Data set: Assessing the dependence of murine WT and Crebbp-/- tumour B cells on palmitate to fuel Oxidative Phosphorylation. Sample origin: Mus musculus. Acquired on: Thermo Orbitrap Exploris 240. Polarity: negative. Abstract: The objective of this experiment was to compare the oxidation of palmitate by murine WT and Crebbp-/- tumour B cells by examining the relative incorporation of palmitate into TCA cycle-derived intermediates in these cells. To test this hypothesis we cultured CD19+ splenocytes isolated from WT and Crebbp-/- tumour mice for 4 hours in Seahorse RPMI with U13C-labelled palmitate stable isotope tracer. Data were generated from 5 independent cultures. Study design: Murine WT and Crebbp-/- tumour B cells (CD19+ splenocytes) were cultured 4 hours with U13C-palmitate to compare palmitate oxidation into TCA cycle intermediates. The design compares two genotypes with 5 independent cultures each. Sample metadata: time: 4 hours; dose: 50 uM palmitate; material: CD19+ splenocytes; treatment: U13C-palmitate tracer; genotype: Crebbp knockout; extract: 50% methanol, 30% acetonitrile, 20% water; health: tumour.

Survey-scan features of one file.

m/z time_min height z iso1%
151.061 5.99 1.3e5 - -
333.012 6.01 4.5e4 - -
230.078 6.01 4.3e4 - -
165.058 6.04 1.0e5 - -
288.058 6.04 8.6e4 - -
118.051 6.04 7.2e4 - -
165.019 6.05 3.4e5 - -
118.069 6.05 5.9e4 - -
179.035 6.05 3.9e4 - -
288.021 6.07 1.9e5 - -
325.144 6.07 1.8e5 1 16
378.146 6.07 1.1e5 - -
90.971 6.07 9.0e4 - -
303.100 6.07 7.3e4 - -
343.092 6.07 4.1e4 - -
117.066 6.09 6.7e4 - -
116.063 6.10 1.8e5 - -
191.035 6.10 4.7e4 - -
107.036 6.12 5.6e4 - -
210.932 6.15 5.2e5 - -
435.101 6.16 6.8e4 - -
226.010 6.18 6.4e4 - -
264.005 6.18 5.4e4 - -
224.013 6.19 3.5e5 - -
165.058 6.19 1.1e5 - -
437.098 6.19 3.8e4 - -
311.114 6.22 7.2e4 - -
172.832 6.22 5.9e4 - -
542.007 6.22 5.5e4 - -
174.827 6.22 3.8e4 - -
197.808 6.24 7.4e5 - -
195.811 6.24 6.1e5 - -
199.805 6.24 3.9e5 - -
170.833 6.24 3.7e5 - -
169.834 6.24 2.5e5 - -
173.009 6.24 2.0e5 - -
168.836 6.24 2.0e5 - -
668.233 6.24 1.5e5 1 25
329.124 6.24 5.8e4 - -
189.004 6.24 4.9e4 - -
74.962 6.24 4.4e4 - -
256.059 6.24 4.0e4 - -
191.020 6.25 5.0e5 1 8
208.986 6.25 3.8e5 1 8
167.837 6.25 2.5e5 - -
172.830 6.25 1.9e5 - -
310.130 6.25 1.5e5 1 20
418.183 6.25 1.3e5 1 16
215.056 6.25 1.3e5 - -
136.892 6.25 1.2e5 - -
171.832 6.25 9.0e4 - -
228.009 6.25 9.0e4 - -
174.829 6.25 7.3e4 - -
244.119 6.25 5.5e4 - -
293.997 6.25 5.1e4 - -
216.088 6.25 4.9e4 - -
326.125 6.25 4.6e4 - -
190.036 6.25 4.4e4 - -
137.987 6.25 3.7e4 - -
226.013 6.27 2.2e5 - -
294.993 6.27 1.8e5 - -
243.087 6.27 1.1e5 - -
173.829 6.27 4.5e4 - -
201.040 6.27 4.5e4 - -
142.999 6.27 4.3e4 - -
457.145 6.29 5.9e5 1 14
419.177 6.29 2.3e5 1 24
573.062 6.29 1.1e5 - -
670.230 6.29 7.9e4 - -
132.954 6.29 7.2e4 - -
728.188 6.29 6.9e4 - -
206.031 6.29 6.0e4 - -
270.898 6.29 5.7e4 - -
175.061 6.29 5.0e4 - -
203.056 6.29 4.2e4 - -
417.180 6.30 6.7e5 - -
363.971 6.30 1.8e5 - -
268.901 6.30 1.0e5 - -
273.101 6.30 9.4e4 - -
726.192 6.30 8.6e4 - -
242.103 6.30 8.1e4 - -
229.072 6.30 7.9e4 - -
519.097 6.30 6.7e4 - -
305.019 6.30 5.8e4 - -
189.077 6.30 4.9e4 - -
786.147 6.30 4.9e4 - -
329.153 6.30 4.5e4 - -
633.018 6.30 4.4e4 - -
419.933 6.30 4.4e4 - -
179.056 6.30 4.3e4 - -
347.138 6.30 4.0e4 - -
168.067 6.30 3.8e4 - -
140.035 6.30 3.8e4 - -
232.925 6.32 5.5e5 - -
515.104 6.32 3.4e5 1 17
287.912 6.32 2.5e5 1 11
188.093 6.32 1.3e5 - -
275.098 6.32 3.8e4 - -
288.909 6.33 7.2e5 - -
209.934 6.33 6.4e5 1 17
130.957 6.33 1.9e5 - -
361.974 6.33 1.9e5 - -
212.928 6.33 1.6e5 - -
364.889 6.33 1.2e5 - -
328.169 6.33 9.7e4 - -
171.832 6.33 8.1e4 - -
290.906 6.33 6.7e4 - -
422.159 6.33 6.5e4 - -
423.927 6.33 4.1e4 - -
304.016 6.35 5.2e5 - -
306.013 6.35 4.2e5 1 9
336.898 6.35 3.4e5 1 22
575.059 6.35 1.3e5 - -
334.913 6.35 9.6e4 - -
316.902 6.35 9.2e4 - -
233.924 6.35 9.0e4 - -
421.930 6.35 8.2e4 - -
365.968 6.35 8.1e4 - -
247.040 6.35 7.5e4 - -
366.886 6.35 6.8e4 - -
278.928 6.35 6.5e4 - -
247.057 6.35 6.2e4 - -
234.921 6.35 5.6e4 - -
303.086 6.35 3.7e4 - -
276.932 6.36 5.1e5 - -
311.912 6.36 5.0e5 - -
106.041 6.36 2.2e5 - -
245.043 6.36 1.9e5 - -
406.902 6.36 1.8e5 1 19
390.886 6.36 1.4e5 1 37
178.054 6.36 8.7e4 - -
577.056 6.36 6.0e4 - -
198.061 6.36 6.0e4 - -
238.007 6.36 5.5e4 - -
402.081 6.36 5.2e4 - -
260.918 6.36 5.0e4 - -
334.992 6.36 4.3e4 - -
238.025 6.36 3.8e4 - -
258.921 6.38 3.9e5 - -
366.104 6.38 2.3e5 1 16
205.075 6.38 1.8e5 - -
239.004 6.38 1.8e5 - -
449.113 6.38 1.4e5 - -
275.935 6.38 1.3e5 - -
257.925 6.38 1.1e5 - -
335.902 6.38 1.0e5 - -
277.931 6.38 9.1e4 - -
253.942 6.38 7.0e4 - -
319.990 6.38 5.6e4 - -
316.981 6.38 5.4e4 - -
108.902 6.38 4.9e4 - -
110.899 6.38 3.7e4 - -
329.923 6.39 5.5e5 - -
156.043 6.39 2.8e5 - -
234.931 6.39 1.9e5 - -
333.916 6.39 1.6e5 1 19
158.040 6.39 1.1e5 - -
216.043 6.39 1.0e5 - -
356.915 6.39 1.0e5 1 36
380.905 6.39 9.9e4 1 35
207.072 6.39 8.2e4 - -
434.892 6.39 8.0e4 1 45
451.110 6.39 7.3e4 - -
174.947 6.39 6.1e4 - -
355.919 6.39 5.9e4 - -
302.018 6.39 5.6e4 - -
302.928 6.39 4.6e4 - -
433.896 6.39 4.6e4 - -
396.865 6.39 4.5e4 - -
242.961 6.39 4.4e4 - -
174.077 6.39 4.3e4 - -
155.911 6.39 4.2e4 - -
204.051 6.39 3.8e4 - -
150.887 6.39 3.8e4 - -
389.889 6.39 3.7e4 - -
215.033 6.41 3.8e5 1 9
96.922 6.41 1.7e5 - -
224.040 6.41 1.7e5 - -
250.050 6.41 1.2e5 - -
440.872 6.41 9.9e4 1 40
132.946 6.41 7.6e4 - -
236.928 6.41 6.9e4 - -
283.031 6.41 6.4e4 - -
439.876 6.41 5.0e4 - -
379.909 6.41 4.9e4 - -
338.895 6.41 4.8e4 - -
321.987 6.41 4.6e4 - -
223.044 6.41 4.3e4 - -
352.064 6.41 4.2e4 - -
355.957 6.42 5.9e4 - -
152.884 6.42 4.2e4 - -
199.954 6.44 6.1e4 - -
200.951 6.44 4.4e4 - -
78.959 6.44 4.1e4 - -
200.932 6.44 3.8e4 - -
197.808 6.45 7.3e5 - -
195.811 6.45 5.8e5 - -
199.805 6.45 3.8e5 - -
249.058 6.45 2.0e5 - -
346.891 6.45 1.1e5 - -
357.954 6.45 7.7e4 - -
443.139 6.45 6.0e4 - -
233.935 6.45 4.6e4 - -
445.136 6.45 4.5e4 - -
407.162 6.47 6.2e4 - -
354.061 6.47 4.6e4 - -
465.121 6.47 4.5e4 - -
138.033 6.47 4.4e4 - -
618.250 6.47 4.2e4 - -
278.938 6.47 4.1e4 - -
106.041 6.49 2.6e5 - -
254.939 6.49 1.7e5 - -
784.150 6.49 1.5e5 1 27
391.026 6.49 8.3e4 - -
348.888 6.49 5.3e4 - -
243.062 6.50 8.3e4 - -
222.098 6.50 4.8e4 - -
111.020 6.52 3.0e5 1 10
146.082 6.52 3.0e5 - -
290.062 6.52 1.1e5 - -
232.051 6.52 6.8e4 - -
291.066 6.52 4.5e4 - -
623.996 6.53 4.6e4 - -
659.997 6.53 4.1e4 - -
234.048 6.53 3.9e4 - -
89.970 6.55 1.1e5 - -
83.025 6.55 9.3e4 - -
251.945 6.56 1.0e5 - -
330.481 6.56 7.5e4 - -
329.483 6.56 6.0e4 - -
328.484 6.56 4.8e4 - -
659.057 6.56 3.8e4 - -
252.942 6.58 4.0e5 - -
694.667 6.58 1.2e5 - -
127.015 6.58 1.1e5 - -
230.072 6.58 6.9e4 - -
216.965 6.58 6.5e4 - -
676.334 6.58 5.4e4 - -
837.007 6.58 4.6e4 3 181
88.012 6.58 3.9e4 - -
126.965 6.58 3.8e4 - -
677.665 6.58 3.7e4 - -
783.672 6.59 6.9e4 - -
462.989 6.59 6.7e4 - -
355.984 6.59 6.7e4 - -
356.983 6.59 6.5e4 - -
165.021 6.59 6.2e4 - -
123.949 6.59 5.7e4 - -
658.666 6.59 5.1e4 - -
232.069 6.59 5.0e4 - -
786.334 6.59 4.8e4 - -
194.095 6.59 4.3e4 - -
250.976 6.59 4.3e4 - -
460.992 6.59 4.2e4 - -
678.996 6.59 4.1e4 - -
198.954 6.61 5.2e5 - -
140.976 6.61 2.9e5 - -
87.973 6.61 1.6e5 - -
696.664 6.61 8.4e4 - -
839.338 6.61 8.0e4 - -
301.983 6.61 5.9e4 - -
784.337 6.61 5.7e4 - -
659.332 6.61 5.3e4 - -
409.986 6.61 4.7e4 - -
365.246 6.61 4.7e4 - -
642.329 6.61 4.5e4 - -
327.486 6.61 4.4e4 - -
802.005 6.61 4.3e4 - -
676.999 6.61 4.2e4 - -
802.671 6.61 4.1e4 - -
288.877 6.61 3.9e4 - -
213.077 6.62 1.3e5 - -
694.002 6.62 9.7e4 - -
695.999 6.62 8.6e4 - -
498.325 6.62 7.3e4 - -
693.336 6.62 7.1e4 - -
783.006 6.62 7.0e4 - -
498.990 6.62 6.3e4 - -
354.986 6.62 5.9e4 - -
515.992 6.62 4.7e4 - -
357.981 6.62 4.7e4 - -
800.673 6.62 4.0e4 - -
731.334 6.62 3.7e4 - -
70.946 6.64 3.7e5 - -
72.943 6.64 3.3e5 - -
142.973 6.64 3.0e5 - -
183.082 6.64 2.8e5 - -
102.020 6.64 1.7e5 - -
119.035 6.64 1.6e5 - -
695.333 6.64 1.5e5 - -
838.006 6.64 1.3e5 1 31
144.970 6.64 1.1e5 - -
838.672 6.64 8.7e4 - -
836.675 6.64 8.2e4 - -
785.003 6.64 8.1e4 - -
125.946 6.64 7.5e4 - -
74.940 6.64 7.3e4 - -
72.993 6.64 7.2e4 - -
697.330 6.64 6.0e4 - -
248.979 6.64 5.4e4 - -
801.339 6.64 5.2e4 - -
90.011 6.64 4.6e4 - -
497.659 6.64 4.6e4 - -
464.986 6.64 4.6e4 - -
100.971 6.64 4.5e4 - -
463.988 6.64 3.8e4 - -
197.808 6.66 3.9e5 - -
112.999 6.66 3.6e5 - -
195.976 6.66 2.6e5 - -
195.811 6.66 2.5e5 - -
162.839 6.66 2.4e5 - -
193.979 6.66 2.1e5 - -
133.052 6.66 1.9e5 - -
160.842 6.66 1.9e5 - -
131.035 6.66 1.7e5 - -
197.973 6.66 1.6e5 - -
105.019 6.66 1.1e5 - -
836.009 6.66 7.9e4 - -
840.669 6.66 6.5e4 - -
785.669 6.66 6.1e4 - -
303.980 6.66 6.0e4 - -
108.029 6.66 5.9e4 - -
499.656 6.66 5.4e4 - -
112.015 6.66 4.1e4 - -
88.004 6.67 6.3e5 - -
128.035 6.67 6.0e5 1 8
112.986 6.67 6.0e5 - -
117.019 6.67 5.7e5 - -
162.982 6.67 2.6e5 - -
90.019 6.67 1.7e5 - -
197.958 6.67 1.6e5 - -
77.016 6.67 1.4e5 - -
118.993 6.67 1.2e5 - -
145.051 6.67 8.4e4 - -
146.867 6.67 7.0e4 - -
123.048 6.67 5.4e4 - -
158.082 6.67 4.4e4 - -
87.009 6.69 6.7e5 - -
130.889 6.69 1.9e5 - -
128.892 6.69 1.8e5 - -
116.035 6.69 1.7e5 - -
164.039 6.69 1.1e5 - -
144.870 6.69 8.6e4 - -
132.886 6.69 7.2e4 - -
212.005 6.69 6.0e4 - -
121.033 6.69 5.1e4 - -
379.909 6.69 4.2e4 - -
314.905 6.70 7.3e5 - -
157.037 6.70 5.7e5 - -
304.016 6.70 5.6e5 1 9
313.908 6.70 4.0e5 - -
92.035 6.70 3.8e5 - -
106.041 6.70 3.8e5 - -
336.898 6.70 3.2e5 1 23
74.025 6.70 1.7e5 - -
406.902 6.70 1.5e5 - -
333.916 6.70 1.3e5 - -
390.886 6.70 1.3e5 - -
193.013 6.70 9.6e4 - -
440.872 6.70 8.1e4 - -
380.905 6.70 7.6e4 - -
334.913 6.70 7.2e4 - -
142.051 6.70 7.2e4 - -
316.902 6.70 6.8e4 - -
365.968 6.70 6.7e4 - -
259.921 6.70 6.6e4 - -
144.030 6.70 6.2e4 - -
392.882 6.70 5.6e4 - -
357.955 6.70 5.6e4 - -
355.957 6.70 5.2e4 - -
319.990 6.70 5.0e4 - -
134.036 6.70 4.9e4 - -
278.928 6.70 4.5e4 - -
150.887 6.70 4.4e4 - -
141.092 6.70 4.0e4 - -
423.927 6.70 3.7e4 - -
288.909 6.72 6.6e5 - -
209.934 6.72 5.8e5 1 16
232.925 6.72 5.4e5 - -
457.145 6.72 4.8e5 1 14
515.104 6.72 3.2e5 1 16
157.051 6.72 2.4e5 - -
363.971 6.72 2.2e5 - -
115.040 6.72 2.2e5 - -
129.056 6.72 1.9e5 - -
361.974 6.72 1.9e5 - -
173.046 6.72 1.6e5 - -
130.957 6.72 1.3e5 - -
575.059 6.72 1.3e5 - -
212.929 6.72 1.3e5 - -
167.021 6.72 1.0e5 - -
215.092 6.72 9.4e4 - -
573.062 6.72 9.2e4 - -
242.103 6.72 9.0e4 - -
328.169 6.72 8.8e4 - -
273.101 6.72 7.9e4 - -
335.902 6.72 7.9e4 - -
290.906 6.72 7.7e4 - -
233.924 6.72 7.5e4 - -
421.930 6.72 7.3e4 - -
